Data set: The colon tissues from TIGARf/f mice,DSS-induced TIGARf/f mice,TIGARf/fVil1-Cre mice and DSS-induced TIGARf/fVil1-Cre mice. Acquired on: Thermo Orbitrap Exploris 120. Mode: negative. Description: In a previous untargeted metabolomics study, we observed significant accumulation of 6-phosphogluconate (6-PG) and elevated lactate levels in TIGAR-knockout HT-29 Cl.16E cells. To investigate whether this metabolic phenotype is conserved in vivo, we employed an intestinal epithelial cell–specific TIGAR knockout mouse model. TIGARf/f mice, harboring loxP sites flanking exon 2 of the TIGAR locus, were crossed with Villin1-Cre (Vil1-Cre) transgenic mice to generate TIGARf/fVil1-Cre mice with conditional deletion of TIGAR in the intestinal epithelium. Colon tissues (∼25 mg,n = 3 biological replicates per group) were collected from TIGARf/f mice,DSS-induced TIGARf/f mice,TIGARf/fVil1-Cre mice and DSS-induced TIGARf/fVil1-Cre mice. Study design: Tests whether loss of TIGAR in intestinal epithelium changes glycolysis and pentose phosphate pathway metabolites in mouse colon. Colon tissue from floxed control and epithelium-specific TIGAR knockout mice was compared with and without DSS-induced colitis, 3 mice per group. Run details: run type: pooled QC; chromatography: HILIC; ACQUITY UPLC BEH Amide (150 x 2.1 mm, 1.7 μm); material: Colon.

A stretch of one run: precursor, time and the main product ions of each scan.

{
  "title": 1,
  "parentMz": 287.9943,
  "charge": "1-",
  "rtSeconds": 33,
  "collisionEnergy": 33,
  "mz": [59.0138, 202.0788, 203.0863, 203.9732, 227.9730, 287.9940],
  "intensity": [999, 518, 267, 52, 54, 357]
}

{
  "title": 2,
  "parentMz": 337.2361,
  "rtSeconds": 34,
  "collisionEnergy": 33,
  "mz": [59.0139, 79.9573, 96.9599, 202.0788, 203.0862, 254.9067, 255.1993, 255.2331, 255.9063, 337.2366],
  "intensity": [311, 45, 218, 490, 210, 713, 51, 999, 42, 799]
}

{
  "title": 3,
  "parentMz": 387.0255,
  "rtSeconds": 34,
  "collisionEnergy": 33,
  "mz": [59.0137, 141.0168, 202.0788, 203.0857, 223.0196, 305.0225],
  "intensity": [368, 999, 525, 213, 295, 277]
}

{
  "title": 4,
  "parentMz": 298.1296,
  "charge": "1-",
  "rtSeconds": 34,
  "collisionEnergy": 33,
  "mz": [53.9987, 61.9886, 180.0669, 183.0123, 202.0788, 203.0860, 254.1414, 258.2757, 298.1330],
  "intensity": [57, 45, 51, 108, 999, 375, 92, 49, 785]
}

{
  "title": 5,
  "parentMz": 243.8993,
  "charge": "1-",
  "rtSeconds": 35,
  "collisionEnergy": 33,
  "mz": [61.9882, 197.9061, 202.0788, 243.8988],
  "intensity": [999, 252, 88, 645]
}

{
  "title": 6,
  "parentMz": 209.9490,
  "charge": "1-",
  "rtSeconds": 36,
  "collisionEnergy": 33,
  "mz": [61.9883, 84.9906, 202.0788, 203.0863, 209.9489],
  "intensity": [999, 50, 197, 79, 921]
}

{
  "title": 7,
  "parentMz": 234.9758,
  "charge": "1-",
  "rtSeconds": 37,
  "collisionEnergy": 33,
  "mz": [59.0138, 131.9731, 175.9619, 202.0788, 203.0869, 234.9758],
  "intensity": [999, 48, 61, 220, 95, 329]
}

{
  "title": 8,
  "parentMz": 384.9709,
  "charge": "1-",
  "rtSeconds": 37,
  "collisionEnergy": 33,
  "mz": [59.0140, 61.9885, 135.9116, 168.9895, 202.0788, 202.1009, 203.0867, 220.9111, 274.3142, 298.8354, 312.9475, 343.6795],
  "intensity": [44, 54, 51, 695, 999, 80, 439, 43, 41, 44, 42, 45]
}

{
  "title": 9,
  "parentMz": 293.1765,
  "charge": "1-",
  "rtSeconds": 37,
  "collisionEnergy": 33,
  "mz": [71.0137, 96.9602, 192.1151, 202.0788, 203.0871, 205.1238, 211.1347, 220.1471, 221.1547, 232.9253, 236.1056, 274.8813, 293.1783],
  "intensity": [55, 361, 27, 462, 171, 30, 23, 240, 500, 23, 460, 113, 999]
}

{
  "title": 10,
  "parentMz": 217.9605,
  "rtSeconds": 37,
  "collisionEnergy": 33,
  "mz": [59.0139, 60.0173, 61.9884, 114.9577, 116.9278, 125.8927, 158.9472, 171.8854, 173.9718, 174.9933, 175.9962, 202.0788, 203.0870, 217.9616],
  "intensity": [484, 205, 259, 250, 57, 391, 247, 871, 87, 70, 77, 999, 518, 288]
}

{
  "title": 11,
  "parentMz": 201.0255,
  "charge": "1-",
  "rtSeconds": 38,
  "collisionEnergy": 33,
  "mz": [59.0139, 61.9886, 119.0174, 141.9326, 201.0256],
  "intensity": [999, 42, 55, 41, 533]
}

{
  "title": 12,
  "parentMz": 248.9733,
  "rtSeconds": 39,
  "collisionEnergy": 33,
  "mz": [80.9653, 93.0340, 202.0788, 203.0863, 205.1596, 248.9729],
  "intensity": [54, 42, 906, 482, 724, 999]
}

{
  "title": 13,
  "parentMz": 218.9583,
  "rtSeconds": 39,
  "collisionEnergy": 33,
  "mz": [59.0138, 61.9883, 115.9554, 159.9452, 172.8836, 174.9687, 202.0788, 203.0862, 218.9574],
  "intensity": [430, 527, 342, 543, 275, 451, 999, 531, 806]
}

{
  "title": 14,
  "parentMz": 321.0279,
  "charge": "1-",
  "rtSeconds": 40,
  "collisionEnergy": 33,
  "mz": [59.0137, 61.9883, 96.9600, 141.0167, 165.0205, 190.0155, 202.0788, 203.0866, 266.0222, 293.0334, 321.0279],
  "intensity": [243, 54, 57, 200, 952, 72, 935, 430, 120, 52, 999]
}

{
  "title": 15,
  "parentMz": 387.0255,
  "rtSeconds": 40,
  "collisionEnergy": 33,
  "mz": [59.0139, 141.0170, 202.0788, 203.0865, 223.0199, 305.0226],
  "intensity": [401, 999, 624, 314, 158, 226]
}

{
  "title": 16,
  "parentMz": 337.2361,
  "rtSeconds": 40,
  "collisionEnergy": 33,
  "mz": [59.0139, 96.9599, 202.0788, 203.0871, 254.9067, 255.2332, 337.2368],
  "intensity": [322, 211, 809, 408, 650, 999, 750]
}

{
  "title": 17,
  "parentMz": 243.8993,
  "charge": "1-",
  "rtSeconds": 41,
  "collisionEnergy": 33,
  "mz": [61.9883, 197.9063, 202.0788, 203.0863, 243.8991],
  "intensity": [999, 250, 138, 71, 763]
}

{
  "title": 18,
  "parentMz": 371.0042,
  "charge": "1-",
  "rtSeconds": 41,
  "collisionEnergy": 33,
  "mz": [190.0156, 202.0788, 203.0864, 266.0228, 294.0135, 343.0092, 371.0038],
  "intensity": [299, 999, 519, 86, 59, 117, 509]
}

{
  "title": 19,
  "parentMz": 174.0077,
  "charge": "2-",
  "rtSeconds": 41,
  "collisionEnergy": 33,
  "mz": [156.9452, 160.0103, 160.5118, 174.0077, 190.0161, 202.0788, 203.0863, 214.0155, 266.0219, 267.0237],
  "intensity": [48, 528, 93, 397, 227, 999, 436, 45, 428, 79]
}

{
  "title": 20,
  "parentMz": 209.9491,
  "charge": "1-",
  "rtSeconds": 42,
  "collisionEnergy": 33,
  "mz": [61.9883, 84.9906, 88.0067, 164.0127, 180.0075, 202.0788, 203.0866, 209.9490],
  "intensity": [999, 58, 48, 296, 187, 297, 128, 932]
}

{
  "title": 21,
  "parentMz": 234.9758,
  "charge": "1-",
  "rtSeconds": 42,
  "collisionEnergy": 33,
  "mz": [59.0139, 131.9730, 175.9626, 202.0788, 203.0865, 234.9760],
  "intensity": [999, 40, 50, 401, 171, 219]
}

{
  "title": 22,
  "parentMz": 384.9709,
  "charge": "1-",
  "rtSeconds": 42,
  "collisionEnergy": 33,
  "mz": [61.9884, 168.9890, 201.0713, 202.0788, 203.0863, 313.2158, 326.1290, 342.1610, 358.1552],
  "intensity": [42, 425, 45, 999, 537, 42, 98, 142, 94]
}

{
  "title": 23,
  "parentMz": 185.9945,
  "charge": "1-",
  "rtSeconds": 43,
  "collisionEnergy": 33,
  "mz": [65.9985, 142.0047, 185.9944],
  "intensity": [999, 276, 647]
}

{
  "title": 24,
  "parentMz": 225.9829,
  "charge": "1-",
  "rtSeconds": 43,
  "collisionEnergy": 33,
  "mz": [59.0139, 61.9883, 81.9757, 93.9756, 126.0098, 138.0098, 143.9909, 144.1112, 169.9819, 181.9609, 197.9766, 202.0788, 203.0862, 225.9822],
  "intensity": [152, 873, 56, 122, 226, 786, 84, 69, 996, 95, 152, 944, 440, 999]
}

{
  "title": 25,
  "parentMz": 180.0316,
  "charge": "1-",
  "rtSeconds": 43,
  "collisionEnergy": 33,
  "mz": [114.0098, 126.0099, 153.0207, 180.0316],
  "intensity": [9, 65, 8, 999]
}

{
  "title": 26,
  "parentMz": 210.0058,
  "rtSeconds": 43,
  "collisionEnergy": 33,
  "mz": [61.9883, 84.9906, 202.0788, 203.0864, 210.0053],
  "intensity": [999, 72, 309, 130, 93]
}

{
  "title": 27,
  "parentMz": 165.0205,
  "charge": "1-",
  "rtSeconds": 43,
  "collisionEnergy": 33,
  "mz": [55.0497, 64.0630, 89.0146, 121.0293, 165.0202],
  "intensity": [32, 32, 57, 197, 999]
}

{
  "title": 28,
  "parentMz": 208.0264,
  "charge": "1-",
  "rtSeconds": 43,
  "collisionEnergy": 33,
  "mz": [114.0099, 126.0098, 153.0207, 165.0203, 179.0238, 180.0315, 190.0157, 202.0788, 203.0865, 206.0103, 208.0264],
  "intensity": [15, 106, 72, 29, 309, 86, 23, 53, 26, 17, 999]
}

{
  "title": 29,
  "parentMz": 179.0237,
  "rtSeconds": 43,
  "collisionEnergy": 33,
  "mz": [76.0068, 103.0173, 114.0097, 152.0132, 179.0236],
  "intensity": [30, 45, 214, 65, 999]
}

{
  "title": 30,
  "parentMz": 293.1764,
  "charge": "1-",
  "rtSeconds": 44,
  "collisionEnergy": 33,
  "mz": [71.0138, 96.9600, 176.9280, 177.0912, 201.0695, 202.0788, 203.0866, 220.1463, 220.1711, 221.1544, 236.1051, 263.0321, 274.8814, 293.1779],
  "intensity": [33, 437, 29, 30, 27, 668, 276, 255, 28, 555, 408, 66, 104, 999]
}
